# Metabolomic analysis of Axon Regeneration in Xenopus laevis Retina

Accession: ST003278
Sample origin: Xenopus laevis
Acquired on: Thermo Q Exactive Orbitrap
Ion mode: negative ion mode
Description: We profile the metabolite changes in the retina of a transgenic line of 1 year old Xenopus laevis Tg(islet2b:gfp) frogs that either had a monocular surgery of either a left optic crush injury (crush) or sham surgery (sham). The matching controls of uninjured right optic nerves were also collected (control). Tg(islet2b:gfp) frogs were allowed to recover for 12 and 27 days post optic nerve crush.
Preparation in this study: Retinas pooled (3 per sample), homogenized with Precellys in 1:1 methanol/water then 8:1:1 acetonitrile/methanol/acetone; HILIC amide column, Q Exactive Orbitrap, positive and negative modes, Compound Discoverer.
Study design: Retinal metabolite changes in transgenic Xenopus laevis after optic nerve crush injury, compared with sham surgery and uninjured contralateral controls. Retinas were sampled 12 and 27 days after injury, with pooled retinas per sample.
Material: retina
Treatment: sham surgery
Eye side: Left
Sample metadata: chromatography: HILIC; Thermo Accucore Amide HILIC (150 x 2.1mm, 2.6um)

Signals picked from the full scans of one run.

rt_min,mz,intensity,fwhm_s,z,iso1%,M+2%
2.79,256.8220,4.1e3,10,-,-,-
2.79,339.2001,4.0e3,9,-,-,-
2.79,321.1030,4.0e3,19,-,-,-
2.79,267.8482,3.9e3,9,-,-,-
2.79,259.0012,3.8e3,27,-,-,-
2.79,192.9894,3.2e3,10,-,-,-
2.79,211.8306,3.1e3,8,-,-,-
2.79,126.9040,3.1e3,16,-,-,-
2.79,145.9489,2.9e3,9,-,-,-
2.79,387.0782,2.9e3,19,-,-,-
2.79,159.8593,2.9e3,8,-,-,-
2.79,297.1533,2.7e3,12,-,-,-
2.79,223.8494,2.5e3,10,-,-,-
2.79,238.9317,2.4e3,17,-,-,-
2.79,142.9089,2.1e3,17,-,-,-
2.79,87.7235,1.9e3,14,-,-,-
2.79,120.9267,1.7e3,12,-,-,-
2.79,208.8264,1.6e3,14,-,-,-
2.79,345.9826,1.6e3,16,-,-,-
2.79,149.0099,1.6e3,10,-,-,-
2.79,124.9539,1.5e3,19,-,-,-
2.80,244.9854,3.7e4,69,-,-,-
2.80,162.9816,3.5e4,9,-,-,-
2.80,68.9944,2.8e4,35,-,-,-
2.80,219.0966,1.8e4,55,-,-,-
2.80,178.9767,1.7e4,25,-,-,-
2.80,144.9909,1.6e4,37,-,-,-
2.80,206.0125,1.1e4,27,-,-,-
2.80,298.0966,7.8e3,20,-,-,-
2.80,294.9824,7.7e3,46,-,-,-
2.80,211.0648,6.7e3,22,-,-,-
2.80,188.8970,6.5e3,18,-,-,-
2.80,179.9022,6.0e3,17,-,-,-
2.80,236.0959,5.6e3,25,-,-,-
2.80,153.9913,5.2e3,34,-,-,-
2.80,284.0811,4.7e3,19,-,-,-
2.80,190.8940,4.2e3,18,-,-,-
2.80,148.9517,3.6e3,10,-,-,-
2.80,249.0994,3.6e3,19,-,-,-
2.80,270.0654,3.6e3,18,-,-,-
2.80,246.1248,3.5e3,37,-,-,-
2.80,201.1222,2.7e3,17,-,-,-
2.80,150.0023,2.3e3,15,-,-,-
2.80,140.9118,2.2e3,15,-,-,-
2.80,84.9894,2.1e3,22,-,-,-
2.80,518.0746,2.0e3,36,-,-,-
2.80,238.0930,1.8e3,26,-,-,-
2.80,419.0846,1.5e3,7,-,-,-
2.82,258.9849,5.7e3,23,-,-,-
2.82,312.9732,4.2e3,24,-,-,-
2.82,288.0880,4.1e3,9,-,-,-
2.82,236.0806,3.9e3,15,-,-,-
2.82,185.8651,3.3e3,12,-,-,-
2.82,180.9887,3.2e3,21,-,-,-
2.82,789.4827,2.7e3,19,-,-,-
2.82,261.8133,2.3e3,17,-,-,-
2.82,122.9747,2.0e3,15,-,-,-
2.82,204.9436,1.4e3,13,-,-,-
2.84,87.7230,2.2e3,10,-,-,-
2.84,199.7980,2.0e3,24,-,-,-
2.86,186.0014,3.0e4,4,-,-,-
2.86,189.8576,3.0e4,4,-,-,-
2.86,128.9586,2.3e4,5,-,-,-
2.86,259.8164,2.3e4,17,-,-,-
2.86,209.8334,2.1e4,5,-,-,-
2.86,136.8610,2.0e4,16,-,-,-
2.86,158.8459,1.7e4,17,-,-,-
2.86,231.9316,1.7e4,16,-,-,-
2.86,164.0040,1.7e4,12,-,-,-
2.86,170.8702,1.7e4,17,-,-,-
2.86,381.1604,1.6e4,32,1,24,33
2.86,300.0969,1.4e4,16,1,15,-
2.86,218.8169,1.1e4,19,-,-,-
2.86,336.0781,1.0e4,20,1,21,-
2.86,219.8551,7.9e3,9,-,-,-
2.86,418.0812,7.7e3,22,-,-,-
2.86,157.8717,7.7e3,24,-,-,-
2.86,287.0783,7.0e3,12,-,-,-
2.86,222.8296,6.8e3,12,-,-,-
2.86,155.9697,6.5e3,14,-,-,-
2.86,224.8267,6.0e3,14,-,-,-
2.86,159.8444,6.0e3,13,-,-,-
2.86,169.8733,5.7e3,14,-,-,-
2.86,253.8270,5.5e3,28,-,-,-
2.86,146.9651,5.1e3,18,-,-,-
2.86,177.8442,5.0e3,15,-,-,-
2.86,202.8021,4.8e3,16,-,-,-
2.86,159.8686,4.5e3,9,-,-,-
2.86,163.8462,4.4e3,10,-,-,-
2.86,263.1152,4.2e3,12,-,-,-
2.86,145.9408,4.1e3,8,-,-,-
2.86,209.0613,3.8e3,14,-,-,-
2.86,368.0842,3.1e3,9,-,-,-
2.86,226.8238,2.3e3,23,-,-,-
2.86,257.0468,2.3e3,20,-,-,-
2.86,247.7899,2.2e3,12,-,-,-
2.86,252.1088,2.2e3,28,-,-,-
2.86,272.0625,2.2e3,10,-,-,-
2.86,264.1356,2.1e3,13,-,-,-
2.86,408.1794,2.0e3,22,-,-,-
2.86,87.7185,1.9e3,19,-,-,-
2.86,243.7956,1.9e3,18,-,-,-
2.86,332.1233,1.8e3,7,-,-,-
2.86,182.0220,1.6e3,16,-,-,-
2.86,210.8236,1.6e3,12,-,-,-
2.86,160.0066,1.5e3,14,-,-,-
2.86,191.9313,1.4e3,7,-,-,-
2.87,186.1031,2.9e4,15,1,11,-
2.87,214.1346,2.6e4,28,1,12,-
2.87,200.1189,2.2e4,13,-,-,-
2.87,328.1282,1.6e4,21,1,20,-
2.87,386.0750,1.4e4,26,-,-,-
2.87,168.9886,1.3e4,22,-,-,-
2.87,173.0844,1.2e4,13,-,-,-
2.87,391.1893,1.0e4,27,1,30,-
2.87,112.9825,8.3e3,14,-,-,-
2.87,112.9822,8.1e3,4,-,-,-
2.87,228.9939,5.1e3,28,-,-,-
2.87,260.1406,4.3e3,18,-,-,-
2.87,182.9880,2.8e3,7,-,-,-
2.87,245.7927,2.6e3,14,-,-,-
2.87,275.8243,1.7e3,17,-,-,-
2.89,250.1117,5.2e3,28,-,-,-
2.89,131.0352,2.2e3,5,-,-,-
2.89,224.0772,1.9e3,13,-,-,-
2.91,194.9881,1.5e4,21,-,-,-
2.91,344.9793,1.3e4,61,-,-,-
2.91,118.0036,6.9e3,16,-,-,-
2.91,222.0801,5.6e3,19,-,-,-
2.91,345.1836,5.4e3,20,1,24,-
2.91,352.0730,4.5e3,21,-,-,-
2.91,112.9880,4.2e3,7,-,-,-
2.91,362.9701,3.4e3,23,-,-,-
2.91,179.8413,2.9e3,19,-,-,-
2.91,197.8157,2.8e3,16,-,-,-
2.91,245.9888,2.4e3,17,-,-,-
2.94,130.9915,1.9e3,21,-,-,-
2.94,87.7241,1.4e3,16,-,-,-
2.94,993.5562,1.4e3,8,-,-,-
2.96,305.9635,1.6e3,19,-,-,-
3.01,128.9586,2.5e4,4,-,-,-
3.01,187.8605,2.4e4,10,-,-,-
3.01,186.0014,2.3e4,12,-,-,-
3.01,171.0072,7.9e3,4,-,-,-
3.01,172.0910,6.9e3,13,-,-,-
3.01,146.9377,5.9e3,5,-,-,-
3.01,181.8368,3.4e3,26,-,-,-
3.01,117.0184,3.1e3,13,-,-,-
3.01,119.9459,3.1e3,17,-,-,-
3.01,789.4728,2.4e3,8,-,-,-
3.01,224.8033,2.1e3,35,-,-,-
3.01,127.8963,1.5e3,10,-,-,-
3.01,307.9609,1.5e3,9,-,-,-
3.05,91.0009,8.1e3,8,-,-,-
3.05,172.0919,3.3e3,7,-,-,-
3.07,68.9944,1.8e4,5,-,-,-
3.08,164.8353,2.8e4,5,-,-,-
3.08,107.9927,1.9e4,20,-,-,-
3.08,91.0041,1.3e4,6,-,-,-
3.08,104.9527,3.0e3,12,-,-,-
3.08,88.0028,2.6e3,13,-,-,-
3.08,265.8512,2.6e3,16,-,-,-
3.08,90.9996,2.0e3,9,-,-,-
3.12,196.8109,1.8e4,13,-,-,-
3.12,234.9875,1.2e4,4,-,-,-
3.12,172.0832,5.2e3,6,-,-,-
3.12,267.9531,4.9e3,35,-,-,-
3.12,185.0216,4.6e3,17,-,-,-
3.12,156.0558,4.4e3,8,-,-,-
3.12,265.0192,3.5e3,17,-,-,-
3.12,236.9845,3.3e3,5,-,-,-
3.12,146.9650,2.6e3,9,-,-,-
3.12,301.1001,1.9e3,21,-,-,-
3.12,172.9406,1.4e3,10,-,-,-
3.14,68.9944,2.0e4,4,-,-,-
3.15,112.9874,1.9e3,12,-,-,-
3.15,192.0508,1.6e3,41,-,-,-
3.20,187.8604,1.3e4,7,-,-,-
3.20,173.0844,1.1e4,15,-,-,-
3.20,107.9927,1.0e4,3,-,-,-
3.20,214.0214,8.6e3,4,-,-,-
3.20,235.9260,7.9e3,4,-,-,-
3.20,172.0832,5.7e3,12,-,-,-
3.20,146.9377,5.4e3,4,-,-,-
3.20,249.9421,4.7e3,9,-,-,-
3.20,195.0505,2.1e3,26,-,-,-
3.20,162.0414,1.4e3,12,-,-,-
3.20,122.9747,1.4e3,14,-,-,-
3.27,107.9927,1.5e4,5,-,-,-
3.27,421.2271,1.3e4,5,-,-,-
3.27,135.0302,1.3e4,5,-,-,-
3.27,105.0182,1.2e4,5,-,-,-
3.27,129.9748,9.2e3,5,-,-,-
3.27,316.9481,7.1e3,5,-,-,-
3.27,197.0312,5.2e3,22,-,-,-
3.27,339.2002,2.1e3,18,-,-,-
3.27,78.9176,2.1e3,7,-,-,-
3.27,75.0075,2.0e3,7,-,-,-
3.27,452.9232,1.9e3,10,-,-,-
3.27,258.9160,1.8e3,25,-,-,-
